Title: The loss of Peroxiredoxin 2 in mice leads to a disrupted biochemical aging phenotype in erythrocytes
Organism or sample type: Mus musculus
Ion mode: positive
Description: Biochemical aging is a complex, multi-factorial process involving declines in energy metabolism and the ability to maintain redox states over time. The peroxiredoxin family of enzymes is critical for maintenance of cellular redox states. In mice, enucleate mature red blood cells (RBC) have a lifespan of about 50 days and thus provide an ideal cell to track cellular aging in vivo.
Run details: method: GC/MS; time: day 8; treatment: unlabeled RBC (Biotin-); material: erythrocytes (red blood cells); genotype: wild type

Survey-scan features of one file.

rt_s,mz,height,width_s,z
802,346.3,1.1e5,1,1
802,127.9,1.0e5,1,-
802,95.1,8.0e4,2,-
802,274.3,7.7e4,1,-
802,156.3,1.0e5,2,-
802,280.6,8.3e4,2,-
802,55.1,8.2e4,5,-
802,132.2,7.6e4,2,-
802,548.3,9.3e4,1,1
802,267.1,7.7e4,2,-
802,325.0,7.2e4,3,-
802,156.1,6.5e4,2,-
802,343.1,6.5e4,3,-
802,67.2,6.2e4,3,-
803,72.1,1.2e5,3,-
803,117.3,7.0e4,2,-
803,190.3,6.7e4,2,-
804,149.1,8.8e4,1,-
804,313.3,6.4e4,1,-
804,76.0,6.7e4,3,-
804,355.3,6.3e4,2,1
804,130.8,6.8e4,1,-
805,311.5,7.3e4,2,-
805,69.1,9.2e4,2,-
806,325.2,7.6e4,3,-
807,155.9,6.2e4,1,-
807,146.2,9.6e4,3,-
807,209.4,7.4e4,3,-
807,206.4,1.6e5,4,-
807,283.1,7.9e4,4,-
807,133.2,8.7e4,2,-
807,267.1,6.9e4,4,-
808,299.2,1.3e5,6,-
808,273.9,7.5e4,2,-
808,272.4,7.1e4,2,-
808,156.0,7.2e4,1,-
808,228.1,6.2e4,2,-
808,221.2,7.2e4,3,-
808,119.0,8.2e4,1,-
809,341.1,1.2e5,2,-
809,205.1,6.8e4,3,-
810,133.1,1.0e5,2,-
810,205.7,7.3e4,1,-
810,149.1,6.7e4,1,-
810,77.0,8.3e4,2,-
810,117.2,6.8e4,2,-
811,93.2,8.1e4,3,-
812,341.4,6.3e4,5,-
812,204.1,8.0e4,2,-
813,191.3,9.2e4,2,-
813,145.9,8.0e4,2,-
813,72.3,1.7e5,3,-
813,265.2,7.8e4,2,-
813,341.0,1.5e5,2,-
813,146.3,6.9e4,4,-
814,93.2,7.1e4,1,-
814,74.2,1.3e5,2,-
814,149.3,6.6e4,1,-
815,55.1,1.0e5,1,-
815,148.9,6.6e4,4,-
815,132.8,9.6e4,1,-
815,267.1,7.4e4,6,-
815,221.2,8.8e4,2,-
815,355.0,7.3e4,2,-
816,355.3,6.6e4,3,-
817,146.3,1.3e5,1,-
817,148.1,1.0e5,1,-
817,205.2,9.0e4,3,-
817,133.2,6.8e4,2,-
817,203.3,2.1e5,1,-
817,149.3,7.1e4,1,-
817,204.1,6.8e4,3,-
817,129.2,6.9e4,1,-
819,206.2,1.5e5,4,-
819,133.0,1.4e5,3,-
820,341.1,1.2e5,1,-
820,325.1,7.9e4,2,-
820,267.1,7.1e4,2,-
821,342.1,6.6e4,2,-
821,191.1,1.3e5,4,-
821,132.2,7.9e4,1,-
821,72.0,7.1e4,2,-
821,131.2,7.3e4,4,-
822,315.0,7.2e4,1,1
823,95.2,6.3e4,1,-
823,148.2,9.3e4,2,-
823,298.8,6.9e4,4,-
824,221.2,7.7e4,2,-
824,72.3,9.2e4,2,-
824,327.1,6.5e4,3,-
824,355.1,7.1e4,3,-
825,93.1,8.3e4,1,-
825,192.4,6.3e4,3,-
825,311.3,6.3e4,2,-
826,283.2,8.5e4,2,-
826,95.2,7.0e4,3,-
826,77.1,7.2e4,4,-
827,280.7,1.3e5,2,-
827,299.5,6.7e4,3,-
828,72.1,1.1e5,6,-
828,133.0,1.5e5,3,-
828,415.1,7.0e4,1,-
829,267.1,8.8e4,4,-
829,96.1,1.4e5,3,-
830,55.1,8.8e4,2,-
830,325.1,6.6e4,3,-
830,283.2,1.1e5,2,1
830,135.2,7.3e4,2,-
831,95.6,6.7e4,3,-
831,148.2,7.3e4,1,-
831,300.3,7.0e4,1,-
831,56.2,6.8e4,2,-
831,130.8,6.7e4,3,-
831,131.2,2.2e5,1,-
831,69.1,8.5e4,2,-
831,341.8,8.3e4,2,-
831,429.2,7.7e4,2,-
831,116.1,7.6e4,2,-
831,55.2,9.0e4,2,-
832,206.4,2.4e5,2,-
832,169.2,7.8e4,1,-
832,265.1,6.4e4,2,-
832,300.7,8.6e4,2,-
832,72.4,1.7e5,2,-
832,282.1,1.1e5,6,-
833,148.2,8.0e4,2,-
833,129.0,8.1e4,2,-
833,57.3,6.4e4,2,-
834,355.1,8.0e4,3,-
834,328.1,6.3e4,1,-
834,221.1,1.0e5,4,-
834,117.0,6.9e4,3,-
834,429.2,6.8e4,1,-
835,190.6,9.0e4,3,-
835,146.1,7.2e4,3,-
835,144.9,6.5e4,2,-
835,280.4,9.1e4,4,-
835,149.2,8.1e4,7,-
835,192.1,7.2e4,3,-
835,77.1,7.3e4,5,-
835,325.1,7.2e4,2,-
836,343.1,8.0e4,1,-
836,129.2,6.2e4,2,-
836,205.2,1.2e5,2,-
836,93.2,9.0e4,1,-
836,205.9,1.4e5,1,-
836,429.2,1.0e5,1,-
836,314.1,6.7e4,1,-
837,148.2,9.7e4,5,-
837,146.5,1.1e5,8,-
837,325.1,6.7e4,2,-
837,206.5,2.0e5,2,-
838,135.1,7.3e4,1,-
838,119.1,6.8e4,1,-
839,72.3,2.0e5,1,-
839,131.1,8.2e4,2,-
839,211.2,6.8e4,1,-
839,193.3,7.2e4,2,-
840,206.6,3.0e5,2,-
840,132.5,6.2e4,4,-
840,205.6,6.4e4,2,-
841,299.2,1.9e5,6,-
841,327.1,1.2e5,3,-
841,131.1,7.8e4,1,-
841,96.9,7.1e4,2,-
841,249.0,7.4e4,2,-
841,59.1,7.0e4,3,-
841,135.3,6.7e4,3,-
842,129.1,8.7e4,3,-
842,93.1,6.3e4,5,-
842,295.2,8.3e4,3,-
842,342.2,7.7e4,4,-
842,326.8,6.7e4,3,-
842,210.2,7.5e4,1,-
842,343.2,7.3e4,1,-
843,72.1,7.9e4,2,-
843,77.1,6.8e4,3,-
843,131.9,6.5e4,2,-
843,95.4,7.9e4,1,-
844,192.1,8.5e4,4,-
844,131.1,7.6e4,3,-
844,206.0,1.6e5,2,-
844,211.0,6.6e4,1,-
845,149.0,8.2e4,1,-
845,343.0,8.9e4,1,-
846,117.1,7.6e4,3,-
846,81.0,7.5e4,1,-
847,265.2,6.6e4,4,-
847,280.7,2.6e5,2,-
848,206.2,1.9e5,1,-
848,128.7,7.6e4,1,-
848,135.3,6.4e4,4,-
848,59.2,7.6e4,3,-
849,205.8,1.1e5,2,-
849,194.0,6.6e4,1,-
850,145.2,6.5e4,2,-
850,354.9,7.4e4,4,-
850,283.1,1.1e5,5,-
850,55.2,1.0e5,2,-
851,76.5,6.6e4,1,-
